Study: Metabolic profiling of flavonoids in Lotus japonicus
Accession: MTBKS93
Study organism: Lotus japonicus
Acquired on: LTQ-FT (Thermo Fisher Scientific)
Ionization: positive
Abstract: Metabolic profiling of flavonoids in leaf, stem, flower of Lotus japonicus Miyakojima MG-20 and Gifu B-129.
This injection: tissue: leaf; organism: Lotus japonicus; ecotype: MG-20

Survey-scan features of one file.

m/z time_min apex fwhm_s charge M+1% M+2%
928.2371 29.67 1.3e5 16 1 21 -
1082.6083 29.67 1.1e5 19 3 98 -
928.5226 29.67 1.1e5 19 - - -
928.6661 29.67 1.1e5 16 - - -
928.8089 29.67 9.5e4 16 - - -
928.0941 29.67 9.0e4 14 - - -
1299.5299 29.67 8.4e4 19 - - -
1299.7291 29.67 7.2e4 16 - - -
1298.9288 29.67 7.2e4 16 1 85 -
1299.1286 29.67 6.6e4 14 1 35 -
1082.4415 29.67 5.9e4 19 3 204 -
928.9517 29.67 5.8e4 11 - - -
377.1458 29.67 5.5e4 11 - - -
927.9505 29.67 4.3e4 14 - - -
1298.7282 29.67 4.2e4 14 - - -
294.2639 29.67 2.4e4 14 - - -
1299.3286 29.74 8.9e4 19 - - -
235.1805 29.74 3.4e4 88 - - -
936.6691 29.74 2.6e4 14 - - -
829.2405 29.98 3.4e5 25 1 37 10
851.2223 29.98 1.4e5 25 1 42 9
271.1880 29.98 5.6e4 45 - - -
266.2326 29.98 5.0e4 107 - - -
414.6208 29.98 2.9e4 17 2 34 -
294.2639 29.98 2.5e4 30 - - -
870.3037 30.09 4.8e4 10 - - -
557.1983 30.21 8.4e4 19 1 24 -
249.2060 30.21 5.7e4 55 - - -
562.1537 30.28 3.5e4 19 - - -
843.2566 30.40 6.2e4 26 - - -
865.2388 30.40 4.9e4 26 1 36 -
271.1880 30.46 5.8e4 45 - - -
843.2212 30.46 3.8e4 15 - - -
873.2669 30.59 6.1e4 16 - - -
895.2490 30.59 2.8e4 19 - - -
662.5208 30.66 3.1e4 16 - - -
795.0241 30.66 2.8e4 16 - - -
662.6877 30.66 2.7e4 16 - - -
370.1704 30.79 9.8e4 16 - - -
375.1264 30.79 9.3e4 16 - - -
